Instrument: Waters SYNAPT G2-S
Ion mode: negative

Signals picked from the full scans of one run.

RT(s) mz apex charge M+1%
192 439.162 2.8e3 1 24
192 365.181 1.4e3 - -
192 171.102 1.3e3 - -
192 418.207 1.1e3 - -
192 383.131 9.8e2 - -
192 226.108 9.8e2 - -
192 389.145 8.6e2 1 31
192 212.093 8.1e2 - -
192 162.022 7.5e2 - -
192 493.135 3.5e2 - -
192 471.185 2.6e2 - -
193 195.114 4.0e3 - -
193 217.144 2.6e3 - -
193 186.056 2.3e3 - -
193 403.161 1.3e3 - -
193 417.213 1.1e3 - -
193 272.054 9.6e2 - -
193 453.179 8.2e2 - -
193 375.166 8.1e2 - -
193 318.138 5.5e2 - -
193 623.164 4.3e2 - -
193 310.128 3.9e2 - -
193 376.135 3.1e2 - -
193 274.010 3.1e2 - -
193 301.038 2.7e2 - -
193 372.147 2.6e2 - -
193 539.123 2.5e2 - -
194 240.124 2.6e3 1 21
194 359.171 2.1e3 - -
194 385.150 1.9e3 - -
194 461.073 1.5e3 - -
194 306.995 9.6e2 - -
194 379.176 3.7e2 - -
194 348.173 3.0e2 - -
195 271.155 4.2e3 1 18
195 193.035 1.1e3 - -
195 308.153 1.1e3 - -
195 451.160 8.9e2 - -
195 186.113 7.3e2 - -
195 430.214 2.8e2 - -
195 391.197 2.7e2 - -
195 135.045 2.5e2 - -
195 189.990 2.4e2 - -
196 113.024 4.4e3 - -
196 435.224 2.5e3 1 24
196 127.076 1.2e3 - -
196 333.155 1.0e3 - -
196 389.182 8.5e2 - -
196 335.173 5.7e2 - -
196 311.152 3.9e2 - -
196 545.165 2.9e2 - -
196 358.144 2.9e2 - -
196 527.035 2.8e2 - -
197 267.030 3.1e3 - -
197 258.135 1.9e3 - -
197 278.139 1.7e3 - -
197 238.072 1.7e3 - -
197 607.131 1.5e3 1 33
197 433.115 1.3e3 1 31
197 346.132 9.0e2 - -
197 257.012 8.3e2 - -
197 285.171 6.8e2 - -
197 508.222 6.5e2 - -
197 399.130 6.0e2 - -
197 475.088 6.0e2 - -
197 346.096 5.6e2 - -
197 511.051 3.4e2 - -
197 236.096 3.0e2 - -
197 260.094 2.4e2 - -
198 269.045 2.8e3 1 16
198 467.060 2.0e3 - -
198 278.105 1.5e3 - -
198 418.209 1.2e3 - -
198 407.192 1.1e3 - -
198 415.160 7.6e2 - -
198 395.134 5.8e2 - -
198 287.187 4.9e2 - -
198 477.108 3.5e2 - -
198 404.166 3.5e2 - -
200 419.098 4.2e3 - -
200 223.109 2.6e3 - -
200 425.182 9.4e2 - -
200 447.227 4.7e2 - -
200 351.017 4.5e2 - -
200 325.091 3.9e2 - -
200 665.283 3.1e2 - -
201 248.093 2.3e3 - -
201 383.132 1.8e3 - -
201 301.144 1.4e3 - -
201 115.003 1.4e3 - -
201 499.158 8.3e2 - -
201 561.133 3.1e2 - -
201 253.123 2.5e2 - -
201 447.220 2.5e2 - -
202 461.109 4.2e3 1 26
202 466.112 4.0e3 - -
202 261.007 3.0e3 1 16
202 372.167 7.0e2 - -
202 381.191 5.9e2 - -
202 231.124 4.5e2 - -
202 695.185 3.3e2 - -
202 255.123 3.1e2 - -
202 463.163 2.7e2 - -
202 329.124 2.5e2 - -
202 525.231 2.4e2 - -
203 451.127 2.1e3 - -
203 331.140 2.0e3 - -
203 242.997 1.5e3 - -
203 413.173 1.4e3 - -
203 306.007 1.3e3 - -
203 524.155 1.3e3 - -
203 248.006 1.3e3 - -
203 388.179 1.0e3 - -
203 197.082 9.8e2 - -
203 373.150 7.9e2 - -
203 497.125 7.8e2 - -
203 293.016 6.8e2 - -
203 412.108 6.2e2 - -
203 310.075 5.9e2 - -
203 215.092 2.6e2 - -
204 219.069 2.0e3 - -
204 237.113 1.7e3 - -
204 274.070 1.7e3 - -
204 459.093 1.6e3 - -
204 271.155 1.4e3 - -
204 616.273 1.3e3 - -
204 137.097 1.0e3 - -
204 301.166 7.8e2 - -
204 441.176 6.7e2 - -
204 336.041 6.5e2 - -
205 347.172 3.9e3 1 21
205 405.213 3.0e3 1 21
205 321.156 2.3e3 - -
205 185.082 2.0e3 1 10
205 269.138 4.3e2 - -
205 351.156 3.4e2 - -
206 247.156 3.8e3 1 17
206 168.103 2.2e3 - -
206 813.369 1.4e3 - -
206 282.135 9.0e2 - -
206 377.198 8.6e2 - -
206 517.161 8.1e2 - -
206 317.197 7.2e2 - -
206 735.381 6.9e2 - -
206 315.145 3.0e2 - -
206 485.179 2.9e2 - -
206 502.178 2.9e2 - -
206 403.191 2.8e2 - -
206 787.385 2.7e2 - -
206 417.176 2.6e2 - -
206 167.071 2.5e2 - -
206 285.134 2.4e2 - -
207 187.007 3.8e3 - -
207 265.144 1.8e3 - -
207 244.083 1.6e3 - -
207 186.113 1.6e3 - -
207 327.108 9.4e2 1 22
207 163.040 9.1e2 - -
207 200.093 7.7e2 - -
207 245.139 7.5e2 - -
207 264.125 6.9e2 - -
207 283.156 5.7e2 - -
207 150.092 2.9e2 - -
207 431.100 2.8e2 - -
208 218.997 4.4e3 1 9
208 713.351 3.7e3 - -
208 625.142 2.2e3 1 40
208 320.117 2.0e3 1 18
208 407.099 1.7e3 - -
208 319.140 1.6e3 - -
208 377.145 1.5e3 - -
208 489.104 1.5e3 1 19
208 283.130 1.1e3 - -
208 313.072 9.1e2 - -
208 471.090 8.7e2 - -
208 668.168 6.5e2 - -
208 159.030 6.0e2 - -
208 389.176 4.1e2 - -
208 507.153 3.7e2 - -
208 357.157 3.3e2 - -
208 379.176 3.1e2 - -
209 218.049 3.2e3 1 10
209 273.077 2.9e3 - -
209 141.092 2.3e3 - -
209 628.242 2.2e3 1 41
209 647.233 1.9e3 1 34
209 751.379 1.9e3 - -
209 237.040 1.6e3 - -
209 246.015 1.0e3 - -
209 207.063 7.8e2 - -
209 471.163 7.7e2 1 23
209 256.156 6.4e2 - -
209 211.061 4.9e2 - -
209 595.276 4.7e2 - -
209 828.325 4.5e2 - -
209 132.049 4.2e2 - -
209 318.137 3.4e2 - -
209 214.966 3.1e2 - -
209 315.089 2.5e2 - -
211 491.119 1.9e3 - -
211 665.341 8.6e2 - -
211 433.115 8.2e2 - -
211 365.088 7.1e2 - -
211 261.135 7.1e2 - -
211 833.290 7.0e2 - -
211 465.105 6.4e2 - -
211 239.093 3.5e2 - -
211 244.154 3.4e2 - -
211 527.038 2.4e2 - -
211 127.076 2.4e2 - -
212 445.078 4.4e3 1 25
212 363.167 3.9e3 1 20
212 217.144 9.2e2 - -
212 243.123 7.8e2 - -
212 467.060 7.5e2 - -
212 316.128 6.5e2 - -
212 417.216 3.9e2 - -
212 609.146 3.8e2 - -
212 419.195 3.0e2 - -
212 171.065 2.7e2 - -
212 116.928 2.6e2 - -
212 199.134 2.6e2 - -
212 306.136 2.5e2 - -
213 371.081 3.1e3 - -
213 269.045 2.9e3 - -
213 380.175 2.3e3 - -
213 361.149 1.2e3 - -
213 651.155 9.7e2 - -
213 508.223 8.6e2 - -
213 626.142 8.3e2 1 43
213 197.082 7.1e2 - -
213 332.118 7.0e2 - -
213 469.074 6.9e2 - -
213 389.145 6.0e2 - -
213 410.181 5.4e2 - -
213 351.018 5.1e2 - -
213 279.134 5.0e2 - -
213 189.003 3.3e2 - -
213 337.037 3.1e2 - -
213 288.092 2.7e2 - -
214 447.094 4.0e3 1 20
214 321.155 3.3e3 1 17
214 309.145 1.8e3 - -
214 477.235 1.2e3 - -
214 392.183 8.1e2 1 30
214 258.135 8.0e2 - -
214 406.209 7.5e2 - -
214 231.124 6.7e2 - -
214 269.176 5.2e2 - -
214 217.108 3.7e2 - -
214 381.158 3.5e2 - -
214 179.055 2.6e2 - -
214 388.181 2.5e2 - -
215 417.211 5.6e2 1 41
215 162.023 5.1e2 - -
215 248.096 3.9e2 - -
215 182.083 2.8e2 - -
215 435.128 2.4e2 - -
216 359.134 2.9e3 1 25
216 113.024 2.5e3 - -
216 371.172 1.8e3 - -
216 413.145 1.6e3 - -
216 273.170 9.7e2 - -
216 489.069 9.4e2 - -
216 393.081 9.2e2 - -
216 149.060 4.8e2 - -
216 431.096 4.4e2 - -
216 647.119 3.4e2 - -
216 403.161 3.1e2 - -
217 377.145 4.3e3 - -
217 193.035 3.2e3 - -
217 324.157 2.2e3 - -
217 271.155 1.9e3 1 11
217 218.086 1.6e3 - -
217 177.095 1.3e3 - -
217 137.024 8.3e2 - -
217 399.126 6.2e2 - -
217 647.127 5.1e2 - -
217 248.132 4.6e2 - -
217 577.120 4.5e2 - -
217 373.147 3.9e2 - -
217 374.127 3.8e2 - -
217 188.010 3.8e2 - -
217 404.174 3.6e2 - -
217 130.966 3.4e2 - -
217 413.185 3.0e2 - -
217 447.024 2.9e2 - -
218 415.197 9.2e2 - -
218 389.208 6.7e2 - -
218 174.956 6.1e2 - -
218 606.253 4.2e2 - -
219 184.097 3.5e3 1 11
219 345.155 2.1e3 1 20
219 240.125 1.9e3 - -
219 422.149 9.5e2 - -
219 345.118 9.5e2 - -
219 171.139 7.6e2 - -
219 455.193 5.9e2 - -
219 198.113 5.6e2 - -
219 252.085 4.8e2 - -
219 215.127 4.6e2 - -
219 199.097 4.5e2 - -
219 270.007 3.3e2 - -
219 477.106 2.9e2 - -
219 299.186 2.6e2 - -
220 449.109 2.0e3 1 21
220 273.077 7.0e2 - -
220 461.073 6.4e2 - -
220 449.203 4.5e2 - -
220 183.139 2.4e2 - -
222 175.097 3.3e3 - -
222 435.224 9.7e2 1 21
222 227.165 8.4e2 - -
222 297.171 8.3e2 - -
222 241.108 6.4e2 - -
222 194.082 6.2e2 - -
222 636.174 5.7e2 - -
222 285.040 3.2e2 - -
223 445.078 3.7e3 1 24
223 399.166 1.8e3 - -
223 334.024 1.3e3 - -
223 493.094 1.3e3 - -
223 344.117 9.4e2 - -
223 267.124 7.7e2 - -
223 402.156 4.3e2 - -
223 439.159 3.7e2 - -
224 319.139 1.7e3 1 16
224 336.149 1.5e3 1 24
224 311.147 1.1e3 - -
224 445.106 9.0e2 - -
224 672.134 6.5e2 - -
224 489.104 6.4e2 - -
224 203.082 3.7e2 - -
224 422.161 3.3e2 - -
224 558.139 2.8e2 - -
224 363.018 2.5e2 - -
225 409.140 3.9e3 1 31
225 123.045 2.6e3 1 10
225 879.218 1.9e3 1 45
225 307.133 1.9e3 - -
225 582.160 1.6e3 - -
225 668.134 1.4e3 - -
225 462.052 1.1e3 - -
225 331.139 9.7e2 - -
225 131.049 9.3e2 - -
225 415.198 8.4e2 - -
225 885.236 7.6e2 - -
225 204.452 7.6e2 - -
225 204.488 6.1e2 - -
225 740.256 5.7e2 - -
225 179.071 5.4e2 - -
225 636.184 5.4e2 - -
225 465.062 5.3e2 - -
225 461.108 4.6e2 - -
225 158.061 3.9e2 - -
225 577.122 3.9e2 - -
225 364.997 3.6e2 - -
225 444.197 3.4e2 - -
225 232.975 2.9e2 - -
225 473.075 2.5e2 - -
225 189.128 2.4e2 - -
226 327.108 4.1e3 - -
226 674.151 3.3e3 1 32
226 303.991 2.0e3 1 29
226 616.273 1.1e3 1 22
226 895.193 9.5e2 1 38
226 405.177 7.8e2 - -
226 443.192 6.8e2 - -
226 421.162 6.1e2 - -
226 464.065 6.1e2 - -
226 385.151 5.1e2 - -
226 333.155 4.1e2 - -
226 244.155 3.0e2 - -
226 160.385 2.8e2 - -
226 229.017 2.7e2 - -
226 204.411 2.4e2 - -
227 193.035 3.2e3 - -
227 383.171 3.2e3 - -
227 271.061 2.8e3 1 16
227 175.024 2.5e3 - -
227 253.119 2.4e3 - -
227 522.186 2.3e3 - -
227 204.998 1.1e3 - -
227 271.118 8.7e2 - -
227 469.077 7.6e2 - -
227 367.212 6.7e2 - -
227 107.050 4.5e2 - -
227 313.093 4.2e2 - -
227 346.988 3.2e2 - -
227 288.020 2.5e2 - -
228 547.146 3.5e3 1 24
228 644.175 2.6e3 1 35
228 272.054 1.8e3 - -
228 303.137 9.1e2 - -
228 865.221 6.9e2 - -
228 287.188 5.4e2 - -
228 227.129 5.2e2 - -
228 547.019 4.4e2 - -
228 660.149 3.6e2 - -
228 871.232 3.4e2 - -
